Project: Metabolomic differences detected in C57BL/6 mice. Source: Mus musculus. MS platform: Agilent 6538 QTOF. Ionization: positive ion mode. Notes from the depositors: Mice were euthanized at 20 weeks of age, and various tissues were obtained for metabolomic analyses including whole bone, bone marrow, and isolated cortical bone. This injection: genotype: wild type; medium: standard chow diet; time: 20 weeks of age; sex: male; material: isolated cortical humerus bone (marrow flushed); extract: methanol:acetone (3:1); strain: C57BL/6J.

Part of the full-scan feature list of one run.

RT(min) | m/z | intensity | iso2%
1.02 | 633.464 | 4.3e4 | -
1.02 | 100.109 | 3.5e4 | -
1.02 | 588.436 | 3.4e4 | -
1.02 | 614.474 | 2.7e4 | -
1.02 | 421.225 | 2.5e4 | -
1.02 | 432.231 | 2.5e4 | -
1.02 | 444.324 | 2.3e4 | -
1.02 | 150.123 | 2.2e4 | -
1.02 | 313.233 | 2.1e4 | -
1.02 | 697.439 | 1.9e4 | -
1.02 | 170.114 | 1.5e4 | -
1.02 | 823.364 | 1.4e4 | -
1.02 | 107.081 | 1.3e4 | -
1.02 | 152.102 | 1.3e4 | -
1.02 | 601.466 | 1.3e4 | -
1.02 | 655.376 | 1.2e4 | -
1.02 | 463.296 | 1.2e4 | -
1.02 | 702.527 | 1.2e4 | -
1.02 | 223.150 | 1.1e4 | -
1.02 | 852.554 | 1.1e4 | -
1.02 | 357.255 | 1.1e4 | -
1.02 | 148.110 | 1.1e4 | -
1.02 | 389.243 | 1.1e4 | -
1.02 | 416.328 | 1.0e4 | -
1.05 | 669.410 | 2.9e6 | 8
1.05 | 437.183 | 1.4e6 | 4
1.05 | 664.453 | 1.1e6 | 9
1.05 | 289.155 | 5.2e5 | 3
1.05 | 683.421 | 3.4e5 | -
1.05 | 488.290 | 2.4e5 | 6
1.05 | 678.466 | 1.4e5 | 8
1.05 | 136.110 | 5.2e4 | -
1.05 | 103.074 | 3.1e4 | -
1.05 | 267.175 | 2.0e4 | -
1.05 | 658.505 | 1.7e4 | -
1.05 | 734.529 | 1.5e4 | -
1.05 | 909.345 | 1.5e4 | 48
1.05 | 500.384 | 1.5e4 | -
1.05 | 671.527 | 1.4e4 | -
1.05 | 919.376 | 1.1e4 | -
1.07 | 685.386 | 1.6e5 | 16
1.07 | 720.515 | 1.1e5 | -
1.07 | 505.172 | 2.8e4 | -
1.07 | 751.316 | 1.5e4 | -
1.07 | 549.201 | 1.1e4 | -
1.07 | 273.126 | 1.1e4 | -
1.09 | 122.095 | 1.6e5 | -
1.09 | 453.164 | 4.4e4 | 10
1.09 | 735.321 | 2.1e4 | -
1.09 | 333.144 | 1.4e4 | -
1.09 | 495.146 | 1.4e4 | -
1.12 | 727.449 | 2.1e5 | -
1.12 | 312.230 | 1.1e5 | -
1.12 | 722.495 | 1.0e5 | -
1.12 | 743.425 | 2.4e4 | -
1.12 | 741.464 | 1.1e4 | -
1.14 | 713.437 | 1.3e6 | 9
1.14 | 708.476 | 6.8e5 | 9
1.14 | 102.127 | 2.6e5 | -
1.14 | 729.410 | 1.4e5 | 17
1.14 | 764.539 | 4.7e4 | -
1.14 | 231.117 | 2.0e4 | -
1.14 | 530.399 | 1.4e4 | -
1.18 | 575.424 | 2.0e4 | -
1.21 | 628.336 | 1.8e5 | 9
1.21 | 560.539 | 1.8e4 | -
1.21 | 688.513 | 1.8e4 | -
1.21 | 512.404 | 1.4e4 | -
1.21 | 716.543 | 1.3e4 | -
1.23 | 604.429 | 1.4e6 | 10
1.23 | 598.331 | 2.7e4 | -
1.25 | 794.551 | 1.2e5 | -
1.25 | 618.446 | 1.1e5 | -
1.25 | 243.117 | 2.1e4 | -
1.27 | 757.573 | 2.2e4 | -
1.27 | 612.493 | 1.4e4 | -
1.27 | 760.467 | 1.1e4 | -
1.30 | 780.536 | 8.8e5 | 11
1.30 | 584.461 | 2.7e4 | -
1.30 | 275.107 | 1.2e4 | -
1.32 | 648.459 | 2.8e6 | 8
1.32 | 662.473 | 2.4e5 | -
1.32 | 356.256 | 7.4e4 | -
1.32 | 732.542 | 1.3e4 | -
1.32 | 620.567 | 1.2e4 | -
1.34 | 838.573 | 6.6e4 | -
1.34 | 642.503 | 2.2e4 | -
1.34 | 672.518 | 2.0e4 | -
1.34 | 444.272 | 1.8e4 | -
1.34 | 262.196 | 1.6e4 | -
1.34 | 400.250 | 1.6e4 | -
1.34 | 656.525 | 1.4e4 | -
1.34 | 730.557 | 1.1e4 | -
1.34 | 298.214 | 1.1e4 | -
1.36 | 337.123 | 2.0e4 | -
1.39 | 692.488 | 2.0e6 | 10
1.39 | 706.497 | 2.1e5 | -
1.39 | 678.466 | 8.6e4 | -
1.39 | 321.123 | 5.6e4 | -
1.39 | 699.397 | 1.6e4 | -
